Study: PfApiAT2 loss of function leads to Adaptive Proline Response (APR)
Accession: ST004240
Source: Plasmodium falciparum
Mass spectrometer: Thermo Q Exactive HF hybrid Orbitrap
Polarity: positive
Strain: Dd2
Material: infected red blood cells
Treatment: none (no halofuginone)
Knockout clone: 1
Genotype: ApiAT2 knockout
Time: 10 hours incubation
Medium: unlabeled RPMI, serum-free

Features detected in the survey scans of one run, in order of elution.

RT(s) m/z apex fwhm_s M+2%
257 217.104 4.5e5 12 -
258 74.096 2.3e6 2 -
259 245.076 3.0e5 19 -
259 669.179 1.2e6 21 -
259 618.181 4.2e5 21 -
259 83.576 3.8e5 9 -
260 671.176 4.1e5 20 -
260 651.145 1.1e6 19 -
260 614.180 4.3e5 9 -
260 195.123 2.5e6 15 -
261 298.096 1.4e6 14 -
261 187.218 6.7e5 6 -
261 444.056 4.3e5 9 -
261 124.087 2.7e6 1 -
262 118.065 9.7e5 14 -
262 314.091 1.6e6 14 -
262 186.214 1.6e6 8 -
263 214.079 2.9e5 5 -
264 144.982 8.4e5 16 -
265 653.141 4.2e5 2 -
265 254.069 3.4e5 7 -
265 339.118 5.0e5 4 -
266 214.079 3.2e5 7 -
268 186.230 1.4e6 13 -
268 124.087 2.9e6 5 -
269 186.238 3.1e5 8 -
269 353.047 3.4e5 10 -
269 104.107 9.3e5 1 -
269 338.341 6.9e5 1 -
270 214.079 3.5e5 16 -
271 187.218 8.2e5 10 -
271 507.319 3.1e5 2 -
272 124.087 2.4e6 14 -
272 334.277 3.4e5 6 -
272 186.230 1.8e6 4 -
272 284.346 3.1e5 7 -
273 186.213 2.4e6 18 -
273 139.050 4.3e5 7 -
273 187.218 9.9e5 4 -
273 130.050 7.5e5 12 -
273 104.107 6.5e5 2 -
273 86.097 3.6e5 1 -
274 338.341 8.3e5 1 -
274 190.071 4.9e5 9 -
274 339.288 3.2e5 2 -
274 313.273 3.1e5 2 -
275 86.096 4.9e5 7 -
276 186.205 4.2e5 2 -
276 186.235 5.8e5 3 -
276 160.023 3.7e5 29 -
276 141.000 1.9e6 6 -
277 150.055 3.1e6 2 -
277 187.218 1.3e6 4 -
277 118.065 1.1e6 27 -
277 362.341 7.5e5 5 -
277 220.081 5.6e5 7 -
277 104.107 5.2e5 1 -
277 446.053 4.9e5 23 -
278 107.070 3.4e5 26 -
278 170.154 3.4e5 2 -
278 74.096 3.1e6 3 -
279 83.576 9.5e5 11 -
279 159.030 5.5e5 31 -
279 217.088 3.2e5 19 -
280 187.218 1.2e6 1 -
280 242.284 4.8e5 3 -
280 83.576 1.1e6 3 -
280 350.305 8.0e5 9 -
280 360.362 7.6e5 2 -
280 270.315 6.1e5 5 -
280 182.081 9.2e5 7 -
280 298.346 5.1e5 2 -
281 338.341 5.1e5 2 -
281 304.299 4.3e5 5 -
281 110.020 5.6e5 2 -
281 286.273 3.3e5 7 -
282 332.331 2.0e6 3 -
282 141.000 1.9e6 123 -
282 359.305 3.5e5 3 -
282 330.300 8.6e5 10 -
283 131.162 1.6e6 17 -
283 86.096 6.8e5 7 -
283 529.331 3.2e5 5 -
283 408.415 6.0e5 7 -
284 131.162 1.7e6 1 -
284 86.095 7.7e5 1 -
284 409.409 7.5e5 9 -
284 80.948 6.0e5 9 -
284 368.424 4.9e5 5 -
284 407.412 2.5e6 9 -
284 185.934 5.4e5 6 -
284 186.512 4.8e5 7 -
284 349.292 4.1e5 6 -
284 142.159 3.8e5 3 -
284 200.237 3.7e5 7 -
284 184.206 3.0e5 9 -
285 187.218 1.9e6 6 -
285 348.289 1.6e6 13 -
286 128.143 6.0e5 6 -
286 377.145 4.3e5 7 -
286 312.362 3.5e5 3 -
286 75.100 3.3e5 5 -
286 244.263 7.7e5 7 -
286 230.247 5.8e5 4 -
286 102.128 2.0e6 7 -
287 131.162 3.1e6 3 -
287 71.081 3.2e5 6 -
287 144.982 1.1e6 20 -
288 239.149 6.6e5 11 -
288 88.039 7.4e5 2 -
289 116.034 8.9e5 3 -
289 200.201 8.3e5 9 -
289 169.069 1.3e6 4 -
289 214.100 3.2e5 13 -
290 159.040 1.4e6 6 -
290 477.300 3.2e5 4 -
290 116.034 9.2e5 3 -
290 199.032 2.9e5 6 -
290 144.982 1.7e6 2 46
290 228.268 9.8e5 10 -
290 88.039 9.8e5 4 -
290 131.045 3.3e5 6 -
290 259.282 1.4e6 8 -
290 151.058 1.3e6 8 -
290 138.043 9.6e5 1 -
290 218.211 4.4e5 10 -
291 122.097 7.6e5 3 -
291 102.128 2.6e6 2 -
291 137.039 5.1e5 1 -
291 118.065 9.4e5 12 -
291 338.050 7.2e5 20 -
291 246.042 3.3e5 6 -
291 119.035 5.1e5 2 -
291 198.097 3.7e5 5 -
292 298.310 1.4e6 9 -
292 158.096 4.3e5 4 -
292 83.060 6.0e5 10 -
292 340.047 5.1e5 10 -
292 300.326 3.2e5 10 -
292 137.040 1.5e6 2 -
293 159.027 1.4e6 7 -
293 144.138 3.1e5 11 -
294 134.045 2.7e6 1 -
294 175.071 9.7e5 11 -
294 110.035 8.4e5 7 -
294 182.104 7.0e5 8 -
294 80.948 5.0e5 9 -
294 231.143 3.3e5 13 -
294 100.112 3.0e5 14 -
295 119.036 9.2e5 6 -
295 146.154 7.6e5 12 -
295 448.050 3.1e5 19 -
295 103.131 2.9e5 12 -
296 137.050 1.5e6 6 -
297 137.040 1.6e6 4 -
297 98.512 4.7e5 1 -
297 137.056 3.3e5 2 -
297 230.140 2.0e6 14 -
297 122.097 1.8e6 9 -
297 165.113 8.8e5 12 -
297 196.094 7.3e5 7 -
297 83.060 5.5e5 4 -
297 111.092 3.8e5 7 -
297 336.052 3.5e5 12 -
298 119.035 5.2e5 1 -
298 328.136 3.4e5 5 -
299 313.273 4.9e5 5 -
299 718.537 3.1e5 2 -
299 189.087 3.2e5 9 -
300 463.391 9.9e5 2 -
300 147.076 3.8e5 7 -
300 522.439 3.2e5 2 -
300 623.502 2.4e6 3 -
300 766.557 2.3e6 3 -
300 435.359 1.7e6 3 5
300 651.534 1.7e6 3 -
300 339.289 1.6e6 4 -
300 797.530 1.2e6 3 -
300 776.549 9.8e5 3 -
300 795.514 6.4e5 3 -
300 494.408 5.8e5 2 -
300 629.490 5.7e5 3 31
300 765.546 5.5e5 3 -
300 649.518 5.5e5 3 -
300 607.557 4.8e5 4 -
300 745.501 4.6e5 3 -
300 799.545 4.5e5 3 -
300 621.487 4.4e5 3 -
300 98.984 4.0e5 2 -
300 655.507 3.8e5 3 34
301 771.515 1.6e6 3 -
301 550.491 7.5e5 3 -
301 571.472 3.9e5 3 -
301 778.558 3.6e5 3 -
301 653.550 1.2e6 3 -
301 786.526 6.4e5 3 -
301 597.487 3.0e6 3 -
301 790.558 2.8e6 3 -
301 775.546 2.1e6 3 -
301 788.542 1.7e6 3 -
